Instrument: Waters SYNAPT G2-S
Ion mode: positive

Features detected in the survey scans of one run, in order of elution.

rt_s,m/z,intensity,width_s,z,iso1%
74,721.5030,5.4e5,14,1,44
74,663.4501,2.3e5,14,1,41
74,701.4056,2.3e5,21,-,-
83,133.0859,2.1e4,22,-,-
86,385.2718,4.2e4,14,-,-
86,679.4357,2.7e4,22,-,-
86,783.4893,1.6e4,21,-,-
91,769.4650,1.3e5,13,1,36
91,748.5346,3.7e4,18,-,-
91,726.4439,3.1e4,21,-,-
91,165.0477,1.9e4,16,-,-
95,332.3296,7.0e4,18,1,23
95,360.3605,2.0e4,18,-,-
95,830.5024,1.7e4,25,-,-
99,844.5199,1.5e6,21,-,-
99,833.5825,1.9e5,16,-,-
99,284.3300,1.9e5,16,-,-
99,304.2978,4.2e4,16,-,-
99,575.4997,1.3e4,30,-,-
99,818.5627,6.3e3,16,-,-
104,806.5641,2.5e6,21,-,-
104,782.5636,2.3e6,14,1,44
104,780.5485,9.7e5,14,1,45
104,808.5753,6.1e5,14,1,30
104,820.5193,6.1e5,26,1,42
104,804.5476,3.7e5,14,1,46
104,818.5041,2.4e5,14,1,41
104,822.5312,2.2e5,14,-,-
104,778.5324,9.5e4,14,-,-
104,843.5079,2.9e4,26,-,-
104,794.5620,1.3e4,21,-,-
108,797.5235,4.4e5,30,-,-
108,761.5804,1.8e5,18,-,-
108,799.5324,7.0e4,21,-,-
108,792.5488,2.9e4,26,1,41
108,755.5344,2.3e4,14,-,-
113,732.5487,1.5e5,18,1,37
113,623.4997,1.3e5,18,1,40
113,730.5334,9.0e4,18,-,-
113,766.5292,8.9e4,13,-,-
